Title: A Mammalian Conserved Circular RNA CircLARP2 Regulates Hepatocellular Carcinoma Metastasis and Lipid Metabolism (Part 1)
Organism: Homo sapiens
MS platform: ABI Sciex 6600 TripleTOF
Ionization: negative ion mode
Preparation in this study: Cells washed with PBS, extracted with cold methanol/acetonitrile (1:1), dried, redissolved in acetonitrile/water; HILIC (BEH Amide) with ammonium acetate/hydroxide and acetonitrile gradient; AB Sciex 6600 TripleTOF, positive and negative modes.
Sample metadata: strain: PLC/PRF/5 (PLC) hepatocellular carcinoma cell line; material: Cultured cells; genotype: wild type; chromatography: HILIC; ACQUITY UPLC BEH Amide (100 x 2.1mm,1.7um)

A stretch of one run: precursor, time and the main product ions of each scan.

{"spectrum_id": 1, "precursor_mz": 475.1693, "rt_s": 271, "productMz": [88.040, 146.084, 218.103, 219.104], "ab": [44, 14, 100, 5]}

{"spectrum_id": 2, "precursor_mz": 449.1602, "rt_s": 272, "productMz": [83.012, 85.009, 88.040, 100.043, 101.026, 119.034, 142.050, 145.035, 146.084, 154.051, 187.041, 198.056, 217.051, 218.104, 228.064, 246.076, 247.063, 330.097, 348.107, 349.120, 431.147, 449.160], "ab": [14, 9, 20, 6, 3, 4, 47, 25, 12, 6, 25, 4, 26, 71, 23, 4, 100, 7, 73, 4, 3, 33]}

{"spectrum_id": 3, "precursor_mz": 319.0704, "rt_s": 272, "productMz": [46.997, 48.991, 59.016, 61.989, 71.011, 71.048, 72.009, 72.990, 88.037, 94.925, 98.019, 99.052, 115.020, 116.033, 116.074, 129.049, 129.059, 130.086, 143.107, 146.086, 148.047, 218.098], "ab": [49, 6, 3, 34, 9, 49, 3, 3, 85, 3, 3, 23, 3, 3, 27, 3, 6, 9, 3, 100, 29, 13]}

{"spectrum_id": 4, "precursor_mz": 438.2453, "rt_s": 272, "productMz": [71.013, 88.039, 146.084, 218.104, 219.104], "ab": [3, 46, 14, 100, 5]}

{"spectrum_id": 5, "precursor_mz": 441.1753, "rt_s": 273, "productMz": [88.039, 89.042, 90.046, 119.033, 146.082, 147.091, 148.095, 217.116, 217.128, 218.104, 219.106, 220.107], "ab": [53, 7, 9, 3, 13, 4, 3, 5, 3, 100, 33, 47]}

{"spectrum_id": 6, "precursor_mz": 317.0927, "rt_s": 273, "productMz": [43.019, 46.995, 58.032, 62.963, 71.009, 78.958, 88.043, 89.042, 100.037, 102.060, 125.000, 130.088, 146.049, 146.076, 146.091, 148.047, 152.993, 164.070, 186.047, 219.104, 227.083], "ab": [5, 55, 5, 5, 5, 32, 21, 5, 5, 5, 10, 100, 37, 10, 5, 84, 5, 10, 10, 5, 5]}

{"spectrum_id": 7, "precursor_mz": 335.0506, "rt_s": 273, "productMz": [46.996, 100.040, 114.022, 146.077, 147.045, 148.044, 164.072], "ab": [80, 13, 4, 4, 4, 100, 6]}

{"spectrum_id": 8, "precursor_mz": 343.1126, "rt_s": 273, "productMz": [46.995, 72.049, 74.027, 98.021, 100.042, 116.038, 130.078, 130.094, 148.039, 148.056, 160.061, 212.094, 212.108, 281.065, 283.258], "ab": [5, 16, 76, 16, 11, 100, 11, 11, 35, 5, 53, 11, 5, 5, 5]}

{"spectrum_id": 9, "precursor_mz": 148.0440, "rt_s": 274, "productMz": [46.999], "ab": [100]}

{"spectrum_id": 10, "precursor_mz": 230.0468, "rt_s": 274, "productMz": [46.995, 59.011, 59.018, 100.042, 130.085, 148.045], "ab": [100, 4, 8, 8, 20, 16]}

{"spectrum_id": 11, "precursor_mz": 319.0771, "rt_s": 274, "productMz": [46.998, 48.994, 61.987, 71.017, 88.043, 98.031, 100.039, 103.023, 115.019, 116.035, 116.067, 130.088, 146.077, 148.040, 150.039, 218.059, 218.101], "ab": [100, 3, 8, 6, 17, 6, 11, 6, 3, 3, 3, 6, 11, 86, 6, 3, 8]}

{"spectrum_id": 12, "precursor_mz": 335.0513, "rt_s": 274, "productMz": [46.997, 100.040, 112.987, 146.086, 148.044, 164.070], "ab": [90, 9, 4, 3, 100, 4]}

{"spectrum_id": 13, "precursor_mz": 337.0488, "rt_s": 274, "productMz": [46.998, 48.993, 59.013, 100.042, 116.041, 148.045, 149.042, 150.037, 150.056, 157.034, 164.070], "ab": [76, 40, 24, 16, 16, 100, 8, 24, 16, 8, 8]}

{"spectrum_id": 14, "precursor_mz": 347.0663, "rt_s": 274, "productMz": [46.997, 59.011, 70.029, 71.009, 71.017, 72.043, 74.026, 84.011, 98.024, 100.037, 116.033, 126.027, 144.026, 144.036, 148.039, 154.048, 156.032, 160.060, 160.150, 186.049, 216.059, 246.068], "ab": [4, 4, 4, 4, 4, 34, 51, 8, 17, 4, 100, 8, 4, 13, 4, 4, 8, 62, 4, 17, 8, 21]}

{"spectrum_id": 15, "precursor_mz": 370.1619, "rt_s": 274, "productMz": [46.997, 47.997, 48.991, 59.015, 60.021, 71.015, 74.023, 83.013, 88.044, 89.024, 100.044, 101.025, 101.043, 102.030, 116.035, 119.030, 120.038, 148.044, 149.049, 150.037, 160.070, 199.038], "ab": [100, 8, 3, 23, 5, 3, 5, 5, 3, 26, 22, 13, 5, 8, 5, 15, 5, 89, 60, 8, 5, 5]}

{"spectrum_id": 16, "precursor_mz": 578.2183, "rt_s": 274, "productMz": [72.012, 113.025, 144.031, 145.028, 146.079, 148.040, 186.045, 187.039, 216.049, 217.052, 218.105, 296.092, 303.036, 306.086, 313.118, 313.135, 319.068, 357.116, 358.102, 391.126, 407.118], "ab": [25, 13, 13, 13, 13, 13, 13, 13, 13, 13, 38, 25, 13, 13, 38, 25, 13, 100, 13, 13, 13]}

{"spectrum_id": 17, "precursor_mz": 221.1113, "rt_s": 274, "productMz": [44.014, 58.032, 59.014, 71.047, 73.039, 74.023, 91.054, 160.969], "ab": [67, 33, 67, 33, 33, 100, 33, 33]}

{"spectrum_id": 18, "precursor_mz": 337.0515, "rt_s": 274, "productMz": [46.996, 48.992, 59.014, 73.027, 74.021, 98.024, 100.036, 115.021, 116.036, 148.045, 149.047, 150.042, 154.064, 160.065, 243.027, 247.072], "ab": [100, 24, 32, 8, 8, 16, 8, 8, 41, 80, 24, 24, 8, 16, 8, 8]}

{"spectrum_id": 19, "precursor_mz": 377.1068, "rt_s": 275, "productMz": [46.995, 58.028, 74.022, 74.029, 88.044, 98.021, 116.032, 126.017, 130.086, 148.049, 156.044, 160.061, 206.001, 218.107, 276.053, 301.050, 377.112], "ab": [60, 20, 40, 20, 40, 20, 80, 20, 20, 40, 20, 80, 20, 20, 20, 20, 100]}

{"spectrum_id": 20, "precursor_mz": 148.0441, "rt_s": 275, "productMz": [46.999], "ab": [100]}

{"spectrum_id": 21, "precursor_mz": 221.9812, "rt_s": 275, "productMz": [46.997, 58.028, 74.026, 148.037], "ab": [100, 25, 25, 25]}

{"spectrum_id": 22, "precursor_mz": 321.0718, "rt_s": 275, "productMz": [46.996, 48.991, 61.990, 72.049, 72.995, 74.027, 98.024, 100.006, 116.033, 148.037, 148.051, 149.046, 150.042, 160.063, 225.091, 303.053], "ab": [41, 27, 14, 27, 100, 69, 14, 41, 95, 27, 55, 14, 41, 41, 14, 14]}

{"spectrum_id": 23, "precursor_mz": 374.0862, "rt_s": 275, "productMz": [78.956, 83.012, 89.021, 100.040, 101.028, 119.034, 142.055, 148.044, 152.995], "ab": [3, 2, 2, 6, 4, 5, 2, 100, 34]}

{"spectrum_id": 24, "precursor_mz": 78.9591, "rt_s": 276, "productMz": [62.967, 78.961], "ab": [67, 100]}

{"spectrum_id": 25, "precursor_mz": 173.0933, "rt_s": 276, "productMz": [78.957], "ab": [100]}

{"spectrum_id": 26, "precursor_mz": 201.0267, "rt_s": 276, "productMz": [59.014], "ab": [100]}

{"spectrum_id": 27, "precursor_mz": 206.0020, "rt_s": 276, "productMz": [46.996, 59.010], "ab": [100, 20]}

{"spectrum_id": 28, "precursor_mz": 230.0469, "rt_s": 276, "productMz": [46.996, 100.030, 100.042, 130.088, 132.097, 148.037], "ab": [100, 2, 5, 7, 2, 5]}

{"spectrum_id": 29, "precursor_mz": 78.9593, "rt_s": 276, "productMz": [62.966, 78.961], "ab": [33, 100]}

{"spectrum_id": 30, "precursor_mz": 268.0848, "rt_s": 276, "productMz": [59.015, 74.017, 74.023, 100.042, 130.085, 146.079, 194.074, 220.062], "ab": [100, 50, 50, 50, 50, 50, 50, 50]}
